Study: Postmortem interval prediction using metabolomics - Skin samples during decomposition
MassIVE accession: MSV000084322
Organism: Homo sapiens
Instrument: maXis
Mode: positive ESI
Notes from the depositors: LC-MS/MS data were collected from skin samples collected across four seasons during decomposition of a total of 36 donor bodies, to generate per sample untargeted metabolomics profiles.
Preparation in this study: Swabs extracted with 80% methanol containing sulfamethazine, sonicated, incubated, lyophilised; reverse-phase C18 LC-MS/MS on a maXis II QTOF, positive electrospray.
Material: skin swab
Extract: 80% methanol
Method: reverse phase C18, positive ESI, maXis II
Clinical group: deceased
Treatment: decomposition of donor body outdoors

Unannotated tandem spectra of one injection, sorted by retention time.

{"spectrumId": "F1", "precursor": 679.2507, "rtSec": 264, "ms2": [[93.074, 3], [156.083, 2], [323.193, 3], [337.106, 58], [338.088, 8], [339.115, 4], [349.102, 3], [349.194, 46], [350.139, 3], [350.201, 14], [351.211, 28], [352.178, 4], [352.216, 5], [353.230, 21], [354.226, 6], [365.133, 100], [366.141, 21], [367.152, 5], [367.183, 4], [367.219, 4], [369.204, 4], [385.188, 3]]}

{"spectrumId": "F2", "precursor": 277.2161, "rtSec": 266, "ms2": [[95.076, 49], [106.070, 50], [133.106, 56], [139.119, 46], [153.089, 42], [160.995, 77], [166.112, 39], [173.119, 51], [179.133, 65], [179.155, 51], [184.003, 38], [185.100, 59], [185.125, 44], [204.090, 53], [217.158, 80], [218.107, 47], [233.117, 46], [235.163, 54], [241.194, 41], [247.085, 100], [275.108, 53], [275.205, 52]]}

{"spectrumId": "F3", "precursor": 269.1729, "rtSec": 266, "ms2": [[95.089, 15], [105.007, 12], [143.072, 17], [157.103, 15], [179.116, 15], [181.103, 15], [184.064, 26], [196.135, 17], [205.134, 12], [211.154, 12], [214.171, 18], [218.085, 10], [231.149, 31], [235.060, 13], [237.145, 16], [251.159, 11], [253.087, 16], [255.029, 24], [258.098, 14], [263.106, 17], [267.193, 17], [269.175, 100]]}

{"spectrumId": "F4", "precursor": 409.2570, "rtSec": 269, "ms2": [[101.060, 48], [110.043, 48], [164.045, 59], [173.101, 50], [175.072, 48], [188.089, 46], [193.061, 45], [210.111, 40], [210.130, 62], [245.133, 43], [271.160, 61], [286.167, 57], [291.207, 45], [295.219, 44], [325.211, 43], [361.156, 41], [373.235, 52], [390.209, 55], [390.303, 67], [392.304, 48], [407.241, 66], [407.293, 100]]}

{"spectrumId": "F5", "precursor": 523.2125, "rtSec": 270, "ms2": [[89.056, 6], [117.075, 7], [121.061, 10], [130.067, 6], [147.123, 6], [217.130, 6], [225.106, 6], [245.061, 6], [255.127, 6], [301.215, 7], [337.254, 7], [343.154, 6], [351.168, 7], [403.176, 16], [405.187, 9], [463.199, 49], [473.320, 6], [489.178, 6], [520.360, 8], [521.256, 6], [521.355, 14], [523.207, 100]]}

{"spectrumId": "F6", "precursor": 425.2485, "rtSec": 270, "ms2": [[81.046, 8], [90.063, 7], [159.084, 8], [175.078, 8], [178.099, 8], [180.984, 7], [206.153, 9], [233.079, 7], [246.137, 8], [250.143, 7], [253.193, 9], [293.187, 9], [310.212, 9], [331.187, 7], [333.149, 7], [367.198, 13], [409.167, 7], [410.312, 9], [423.141, 10], [423.241, 73], [423.310, 29], [425.249, 100]]}

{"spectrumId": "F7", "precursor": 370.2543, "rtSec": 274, "ms2": [[145.105, 11], [148.078, 11], [154.115, 12], [155.129, 13], [172.140, 22], [198.124, 12], [226.131, 12], [258.194, 12], [261.224, 16], [269.139, 12], [282.136, 15], [289.213, 12], [299.192, 11], [317.188, 12], [334.234, 16], [351.262, 13], [352.211, 11], [352.251, 19], [353.253, 16], [368.291, 15], [368.313, 20], [370.254, 100]]}

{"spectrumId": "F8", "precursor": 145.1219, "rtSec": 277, "ms2": [[89.060, 29], [97.099, 17], [103.079, 20], [140.031, 14], [145.125, 100]]}

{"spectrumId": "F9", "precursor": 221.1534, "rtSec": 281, "ms2": [[95.088, 8], [96.086, 10], [105.072, 10], [107.030, 20], [107.082, 15], [111.046, 16], [119.067, 11], [121.104, 14], [139.080, 10], [141.085, 15], [148.995, 15], [149.025, 15], [153.073, 12], [159.121, 13], [161.094, 28], [177.019, 9], [177.052, 100], [177.092, 11], [179.123, 18], [179.140, 13], [203.131, 9], [221.150, 61]]}

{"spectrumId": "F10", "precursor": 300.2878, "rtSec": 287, "ms2": [[91.051, 3], [96.080, 5], [97.109, 6], [123.121, 4], [125.058, 5], [128.106, 4], [137.063, 3], [145.079, 3], [146.102, 5], [153.115, 4], [163.077, 4], [193.099, 4], [205.169, 4], [210.188, 3], [213.160, 4], [237.132, 5], [259.133, 4], [265.207, 5], [280.242, 4], [282.210, 8], [298.274, 4], [300.285, 100]]}

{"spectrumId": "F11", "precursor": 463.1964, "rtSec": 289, "ms2": [[122.096, 4], [152.067, 4], [170.072, 13], [179.142, 4], [190.075, 5], [191.072, 4], [217.159, 5], [230.086, 4], [243.082, 8], [257.228, 4], [263.149, 4], [277.215, 9], [333.196, 5], [347.110, 11], [398.284, 4], [432.274, 19], [433.291, 6], [446.240, 4], [461.202, 5], [461.273, 7], [461.321, 16], [463.190, 100]]}

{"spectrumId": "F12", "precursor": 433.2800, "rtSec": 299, "ms2": [[83.051, 28], [95.085, 36], [104.066, 34], [137.046, 100], [172.113, 28], [177.125, 37], [201.100, 32], [226.168, 36], [235.088, 47], [255.061, 30], [313.108, 39], [334.251, 40], [367.167, 34], [369.184, 31], [370.242, 31], [388.058, 29], [402.216, 28], [415.261, 39], [416.293, 49], [431.113, 37], [431.190, 44], [431.247, 44]]}

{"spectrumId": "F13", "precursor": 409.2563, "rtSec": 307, "ms2": [[96.090, 5], [116.083, 6], [166.127, 6], [173.131, 5], [195.126, 6], [207.027, 4], [226.183, 4], [233.067, 4], [236.204, 4], [247.087, 5], [286.162, 5], [293.193, 4], [295.090, 4], [310.193, 4], [339.222, 5], [367.114, 4], [391.255, 5], [392.241, 5], [407.158, 6], [407.239, 100], [407.293, 8], [407.329, 16]]}

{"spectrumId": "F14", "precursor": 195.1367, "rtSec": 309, "ms2": [[81.065, 11], [91.052, 23], [93.066, 20], [95.085, 22], [97.065, 19], [107.088, 11], [107.121, 13], [117.072, 9], [123.114, 12], [133.073, 13], [133.097, 11], [135.067, 11], [136.120, 12], [149.117, 10], [149.142, 12], [155.049, 9], [159.110, 12], [159.126, 13], [167.070, 9], [177.122, 22], [177.146, 12], [195.135, 100]]}

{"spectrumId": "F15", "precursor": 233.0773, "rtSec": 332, "ms2": [[109.103, 5], [123.116, 5], [135.111, 5], [189.168, 5], [191.165, 4], [199.046, 5], [205.126, 4], [217.203, 6], [220.979, 2], [225.171, 2], [228.044, 2], [233.078, 100]]}

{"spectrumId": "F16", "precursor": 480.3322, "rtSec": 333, "ms2": [[100.113, 5], [165.087, 8], [253.151, 5], [254.211, 12], [277.204, 5], [280.225, 9], [289.218, 6], [290.216, 11], [291.200, 6], [293.214, 5], [294.251, 7], [296.185, 6], [306.190, 5], [307.257, 7], [308.214, 12], [309.219, 6], [310.245, 7], [334.243, 7], [356.245, 8], [462.309, 8], [478.324, 12], [480.330, 100]]}

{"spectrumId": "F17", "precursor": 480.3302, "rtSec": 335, "ms2": [[95.068, 6], [95.086, 5], [161.101, 5], [170.114, 5], [172.110, 5], [254.208, 7], [265.198, 5], [280.218, 6], [283.166, 7], [284.217, 6], [290.212, 6], [291.216, 5], [293.215, 7], [294.153, 5], [308.219, 14], [310.229, 9], [311.228, 5], [326.234, 5], [356.246, 5], [462.331, 6], [478.293, 8], [480.329, 100]]}

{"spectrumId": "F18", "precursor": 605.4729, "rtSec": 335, "ms2": [[233.239, 12], [234.082, 21], [261.107, 23], [275.199, 12], [277.197, 13], [295.225, 13], [308.218, 13], [309.207, 15], [337.103, 100], [337.239, 16], [338.107, 46], [338.209, 11], [339.244, 28], [365.139, 66], [366.126, 32], [393.243, 25], [393.268, 21], [409.263, 12], [602.382, 13], [602.452, 15], [603.415, 32], [605.477, 60]]}

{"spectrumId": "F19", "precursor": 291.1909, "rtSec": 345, "ms2": [[95.085, 4], [121.073, 2], [135.081, 2], [135.104, 2], [135.112, 2], [163.106, 2], [165.079, 2], [175.148, 2], [177.120, 2], [181.124, 2], [183.136, 2], [185.134, 3], [205.162, 2], [219.119, 2], [219.173, 27], [227.167, 2], [229.192, 1], [255.233, 2], [257.181, 5], [275.171, 3], [275.200, 14], [291.191, 100]]}

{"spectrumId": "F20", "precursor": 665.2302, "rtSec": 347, "ms2": [[293.218, 8], [293.241, 5], [311.220, 7], [333.203, 33], [334.207, 5], [335.224, 7], [337.034, 7], [337.104, 93], [338.116, 21], [351.119, 100], [351.214, 5], [352.124, 20], [353.229, 5], [355.181, 13], [357.199, 6], [367.174, 6], [395.178, 7], [395.272, 31], [396.276, 8], [663.287, 7], [663.390, 10], [663.431, 13]]}

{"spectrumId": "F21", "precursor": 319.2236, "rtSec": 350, "ms2": [[120.072, 6], [123.118, 10], [125.096, 12], [146.049, 8], [149.066, 14], [161.129, 7], [163.046, 6], [163.075, 12], [168.075, 12], [178.112, 8], [178.166, 6], [187.039, 10], [189.090, 5], [231.183, 8], [246.187, 7], [250.138, 8], [289.169, 6], [301.148, 6], [302.220, 7], [317.166, 9], [317.202, 13], [319.220, 100]]}

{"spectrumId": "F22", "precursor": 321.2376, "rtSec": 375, "ms2": [[119.085, 4], [143.100, 3], [146.073, 3], [165.132, 2], [179.074, 2], [193.117, 2], [197.137, 4], [200.164, 3], [207.153, 2], [245.220, 13], [256.163, 4], [261.088, 2], [263.237, 4], [275.155, 3], [275.194, 3], [281.248, 4], [285.202, 3], [291.188, 3], [303.217, 4], [304.237, 2], [319.234, 2], [321.237, 100]]}

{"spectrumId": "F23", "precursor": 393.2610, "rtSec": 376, "ms2": [[111.117, 8], [159.119, 6], [171.125, 6], [195.074, 5], [195.144, 7], [200.133, 6], [207.158, 5], [223.168, 5], [241.218, 6], [261.180, 6], [276.174, 7], [279.188, 6], [281.235, 5], [333.073, 8], [335.168, 8], [346.241, 4], [373.241, 8], [376.265, 6], [391.250, 7], [391.283, 6], [391.323, 4], [393.256, 100]]}

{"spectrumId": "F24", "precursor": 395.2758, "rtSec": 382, "ms2": [[110.105, 5], [120.077, 4], [172.124, 4], [179.171, 4], [185.019, 4], [195.133, 4], [207.177, 5], [221.116, 5], [225.186, 5], [227.176, 6], [229.149, 6], [240.198, 6], [248.092, 4], [263.186, 5], [293.212, 4], [294.229, 10], [305.205, 4], [354.183, 5], [371.197, 5], [377.234, 4], [393.253, 10], [395.272, 100]]}

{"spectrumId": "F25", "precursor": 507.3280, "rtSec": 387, "ms2": [[99.080, 1], [133.089, 5], [134.081, 2], [172.099, 1], [195.134, 1], [199.083, 1], [207.088, 1], [233.071, 1], [243.124, 1], [259.113, 2], [285.064, 1], [317.179, 1], [317.205, 1], [319.198, 1], [319.219, 1], [335.298, 1], [337.274, 1], [421.223, 3], [489.336, 1], [504.330, 2], [505.300, 4], [507.327, 100]]}

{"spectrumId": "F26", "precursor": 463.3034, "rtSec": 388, "ms2": [[97.102, 2], [108.053, 1], [121.103, 1], [134.089, 2], [151.109, 2], [165.095, 2], [168.136, 4], [211.175, 2], [236.165, 1], [243.124, 1], [246.107, 1], [265.198, 2], [302.217, 1], [319.209, 2], [327.177, 1], [337.146, 2], [337.678, 1], [445.273, 2], [447.291, 2], [460.371, 2], [461.285, 2], [463.302, 100]]}

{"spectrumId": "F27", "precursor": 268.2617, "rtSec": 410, "ms2": [[83.088, 2], [91.057, 2], [93.070, 2], [97.067, 3], [97.096, 1], [100.079, 2], [101.078, 2], [105.035, 2], [121.094, 2], [128.104, 2], [170.159, 2], [171.064, 1], [171.164, 3], [179.179, 1], [198.186, 2], [212.196, 2], [237.214, 2], [238.147, 1], [238.229, 2], [249.161, 1], [250.155, 3], [268.260, 100]]}

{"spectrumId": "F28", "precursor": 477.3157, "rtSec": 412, "ms2": [[165.091, 7], [167.069, 12], [183.097, 9], [212.115, 4], [247.132, 55], [248.134, 12], [267.153, 5], [291.047, 4], [317.207, 9], [318.194, 8], [319.221, 4], [325.204, 4], [335.218, 88], [336.216, 9], [399.273, 4], [417.297, 7], [460.315, 4], [461.325, 6], [474.357, 4], [475.224, 5], [475.298, 8], [477.313, 100]]}

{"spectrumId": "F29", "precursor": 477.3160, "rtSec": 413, "ms2": [[89.060, 16], [123.079, 13], [133.100, 12], [170.064, 12], [173.083, 12], [183.102, 19], [191.003, 13], [207.191, 15], [247.130, 90], [248.131, 16], [249.132, 13], [253.180, 12], [317.201, 24], [335.152, 15], [335.218, 100], [336.222, 32], [417.278, 15], [461.332, 12], [475.265, 19], [475.296, 22], [475.329, 24], [475.432, 14]]}

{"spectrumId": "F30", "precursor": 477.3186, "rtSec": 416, "ms2": [[109.100, 35], [113.124, 32], [122.067, 40], [165.092, 57], [187.016, 43], [204.057, 30], [205.170, 36], [222.121, 30], [247.112, 51], [249.132, 36], [265.096, 38], [271.077, 36], [272.084, 31], [277.211, 48], [283.153, 53], [319.197, 36], [322.225, 35], [325.204, 29], [335.221, 100], [363.199, 34], [475.221, 95], [475.318, 61]]}
